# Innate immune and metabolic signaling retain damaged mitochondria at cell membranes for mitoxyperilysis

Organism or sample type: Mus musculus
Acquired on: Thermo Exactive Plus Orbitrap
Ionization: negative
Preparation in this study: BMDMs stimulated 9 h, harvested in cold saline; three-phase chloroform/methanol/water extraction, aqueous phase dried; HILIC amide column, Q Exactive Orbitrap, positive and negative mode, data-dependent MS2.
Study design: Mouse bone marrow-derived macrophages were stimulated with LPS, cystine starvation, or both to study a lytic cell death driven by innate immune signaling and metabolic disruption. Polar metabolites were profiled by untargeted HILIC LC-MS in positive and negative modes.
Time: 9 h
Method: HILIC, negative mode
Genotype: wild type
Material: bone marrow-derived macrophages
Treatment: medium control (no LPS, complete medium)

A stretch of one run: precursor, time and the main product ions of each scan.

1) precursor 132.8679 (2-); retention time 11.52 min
m/z	rel_int
75.008	0.01
91.633	0.02
115.004	0.01
132.868	1.00

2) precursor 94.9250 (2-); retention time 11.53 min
m/z	rel_int
76.970	0.03
79.957	0.47
91.633	0.03
94.925	1.00

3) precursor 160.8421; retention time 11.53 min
m/z	rel_int
116.929	0.03
160.842	1.00

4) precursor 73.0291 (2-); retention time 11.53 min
m/z	rel_int
55.018	0.01
65.699	0.01
70.012	0.01
73.029	1.00
85.465	0.01

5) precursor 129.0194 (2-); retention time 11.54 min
m/z	rel_int
57.034	0.04
59.013	0.04
85.029	1.00
85.066	0.05
111.045	0.04
129.019	0.12

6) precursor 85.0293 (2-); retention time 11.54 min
m/z	rel_int
51.090	0.02
53.016	0.02
67.816	0.02
69.176	0.02
73.292	0.02
85.029	1.00
86.728	0.02

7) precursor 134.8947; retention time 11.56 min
m/z	rel_int
99.926	0.01
134.895	1.00

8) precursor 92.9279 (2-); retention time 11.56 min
m/z	rel_int
92.928	1.00
93.035	0.17

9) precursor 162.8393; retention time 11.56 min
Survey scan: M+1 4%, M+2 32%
m/z	rel_int
119.050	0.01
162.839	1.00

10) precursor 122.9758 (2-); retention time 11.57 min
m/z	rel_int
64.970	0.02
79.957	0.60
91.632	0.02
94.981	0.54
122.976	1.00

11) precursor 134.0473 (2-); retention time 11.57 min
m/z	rel_int
91.632	0.02
92.025	0.01
99.926	0.02
107.036	0.07
134.047	1.00

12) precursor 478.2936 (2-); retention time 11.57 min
m/z	rel_int
78.959	0.05
140.012	0.03
196.038	0.12
214.049	0.03
281.249	1.00

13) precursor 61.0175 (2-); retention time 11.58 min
m/z	rel_int
61.018	1.00

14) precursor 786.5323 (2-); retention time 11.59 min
m/z	rel_int
78.959	0.45
96.970	0.07
152.996	0.73
171.006	0.02
279.233	0.23
281.249	1.00
283.264	0.72
417.241	0.03
419.259	0.02
435.252	0.02

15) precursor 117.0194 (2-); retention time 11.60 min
m/z	rel_int
73.029	1.00
99.009	0.10
99.926	0.03
117.019	0.35

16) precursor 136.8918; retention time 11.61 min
m/z	rel_int
93.034	0.01
99.926	0.01
136.892	1.00

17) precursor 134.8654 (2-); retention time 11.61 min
m/z	rel_int
99.926	0.04
134.866	1.00

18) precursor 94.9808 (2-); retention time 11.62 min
m/z	rel_int
76.970	0.02
79.957	0.32
94.981	1.00

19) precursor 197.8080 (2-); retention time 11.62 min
m/z	rel_int
72.943	0.04
160.842	0.32
162.839	1.00
197.808	0.76

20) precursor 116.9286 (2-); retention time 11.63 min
m/z	rel_int
73.029	1.00
99.009	0.10
99.926	0.03
116.929	0.24

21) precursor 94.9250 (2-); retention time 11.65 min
m/z	rel_int
76.970	0.02
79.957	0.45
94.925	1.00

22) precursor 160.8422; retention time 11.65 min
m/z	rel_int
116.929	0.02
160.842	1.00

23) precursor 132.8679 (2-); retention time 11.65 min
m/z	rel_int
115.004	0.01
132.868	1.00

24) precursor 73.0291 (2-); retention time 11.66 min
m/z	rel_int
55.018	0.01
73.029	1.00

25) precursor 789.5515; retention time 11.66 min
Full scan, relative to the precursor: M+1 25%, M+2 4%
m/z	rel_int
78.959	0.50
96.970	0.08
152.996	0.83
153.999	0.07
281.249	0.34
282.252	0.25
283.264	1.00
284.268	0.74
419.257	0.03
420.260	0.03

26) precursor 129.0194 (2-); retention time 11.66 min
m/z	rel_int
59.013	0.05
85.029	1.00
85.066	0.02
129.019	0.09

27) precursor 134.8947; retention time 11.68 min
m/z	rel_int
92.025	0.15
99.926	0.01
134.895	1.00

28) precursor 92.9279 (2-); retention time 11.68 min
m/z	rel_int
92.928	1.00
93.035	0.14

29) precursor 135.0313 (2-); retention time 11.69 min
m/z	rel_int
92.025	0.32
99.926	0.03
135.031	1.00

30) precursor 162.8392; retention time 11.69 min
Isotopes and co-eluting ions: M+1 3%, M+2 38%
m/z	rel_int
91.634	0.02
119.050	0.03
162.839	1.00

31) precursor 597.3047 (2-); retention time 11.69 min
m/z	rel_int
78.959	0.12
96.970	0.04
152.996	0.58
223.001	0.03
241.012	0.42
281.249	1.00
315.049	0.19
417.241	0.02
597.305	0.07

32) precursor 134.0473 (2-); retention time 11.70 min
m/z	rel_int
92.025	0.04
99.926	0.02
107.036	0.07
134.047	1.00

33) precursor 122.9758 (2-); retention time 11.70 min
m/z	rel_int
64.970	0.02
79.957	0.64
94.981	0.56
122.976	1.00

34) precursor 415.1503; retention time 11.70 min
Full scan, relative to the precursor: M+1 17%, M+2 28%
m/z	rel_int
66.921	0.72
115.915	0.95
271.963	1.00

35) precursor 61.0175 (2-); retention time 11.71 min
m/z	rel_int
61.018	1.00

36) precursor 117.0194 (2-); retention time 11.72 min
m/z	rel_int
73.029	1.00
99.009	0.10
117.019	0.33

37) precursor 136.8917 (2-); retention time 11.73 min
m/z	rel_int
91.634	0.01
93.034	0.01
99.926	0.01
136.892	1.00

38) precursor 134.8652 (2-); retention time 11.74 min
m/z	rel_int
65.014	0.02
92.025	1.00
134.865	0.20

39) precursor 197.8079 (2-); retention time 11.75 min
m/z	rel_int
72.943	0.04
160.842	0.39
162.839	1.00
197.808	0.74

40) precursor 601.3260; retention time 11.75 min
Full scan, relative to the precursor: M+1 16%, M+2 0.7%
m/z	rel_int
78.959	0.24
152.996	1.00
155.000	0.23
241.012	0.50
242.015	0.27
243.016	0.27
283.264	0.87
284.268	0.71
285.271	0.77
601.326	0.20

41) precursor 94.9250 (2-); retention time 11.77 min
m/z	rel_int
76.970	0.03
79.957	0.49
94.925	1.00

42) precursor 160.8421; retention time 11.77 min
m/z	rel_int
116.929	0.01
160.842	1.00

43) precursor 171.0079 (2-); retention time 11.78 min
m/z	rel_int
78.959	0.09
109.066	0.03
111.082	0.03
114.368	0.02
125.097	0.03
127.077	0.22
127.113	0.03
135.031	1.00
136.863	0.09
153.092	0.04

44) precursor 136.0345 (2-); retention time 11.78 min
m/z	rel_int
80.965	0.01
92.025	0.09
93.022	0.06
93.029	0.26
136.035	1.00

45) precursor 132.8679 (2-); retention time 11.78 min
m/z	rel_int
115.004	0.01
132.868	1.00

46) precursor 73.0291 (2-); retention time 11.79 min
m/z	rel_int
72.943	0.01
72.993	0.01
73.029	1.00

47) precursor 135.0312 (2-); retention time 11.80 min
m/z	rel_int
65.014	0.01
92.025	0.33
135.031	1.00

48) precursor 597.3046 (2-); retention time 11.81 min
m/z	rel_int
78.959	0.12
96.970	0.04
152.996	0.58
241.012	0.45
281.249	1.00
315.049	0.19
417.241	0.02
597.305	0.08

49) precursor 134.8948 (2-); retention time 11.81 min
m/z	rel_int
65.014	0.02
92.025	1.00
134.895	0.21

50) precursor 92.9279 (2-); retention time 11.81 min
m/z	rel_int
92.928	1.00
93.029	0.02
93.035	0.15

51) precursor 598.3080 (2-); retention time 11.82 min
m/z	rel_int
78.959	0.18
152.996	0.80
153.999	0.09
241.012	0.52
242.015	0.15
281.249	0.49
282.252	1.00
315.049	0.18
316.052	0.09
598.309	0.10

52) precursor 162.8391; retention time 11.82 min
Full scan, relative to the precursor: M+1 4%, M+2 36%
m/z	rel_int
119.050	0.02
162.839	1.00

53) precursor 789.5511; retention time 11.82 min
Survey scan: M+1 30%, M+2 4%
m/z	rel_int
78.959	0.54
96.970	0.09
152.996	0.90
153.999	0.06
281.249	0.38
282.252	0.27
283.264	1.00
284.268	0.77
419.258	0.03
437.268	0.03

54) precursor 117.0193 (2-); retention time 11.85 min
m/z	rel_int
73.029	1.00
99.009	0.10
117.019	0.35

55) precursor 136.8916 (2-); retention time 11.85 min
m/z	rel_int
92.025	0.02
93.029	0.01
93.035	0.01
94.032	0.01
99.926	0.01
136.892	1.00

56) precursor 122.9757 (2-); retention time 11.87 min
m/z	rel_int
64.970	0.03
79.957	0.58
94.981	0.56
122.976	1.00

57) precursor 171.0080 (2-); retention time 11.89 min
m/z	rel_int
78.959	0.07
91.634	0.03
92.025	0.02
111.082	0.03
127.077	0.12
127.113	0.02
134.865	0.08
135.031	1.00
136.863	0.10
153.093	0.02

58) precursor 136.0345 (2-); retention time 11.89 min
m/z	rel_int
92.025	0.10
93.022	0.07
93.029	0.25
136.035	1.00

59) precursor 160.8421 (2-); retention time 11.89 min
m/z	rel_int
91.633	0.01
116.929	0.01
160.842	1.00

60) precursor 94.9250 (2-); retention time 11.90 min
m/z	rel_int
76.970	0.03
79.957	0.45
94.925	1.00
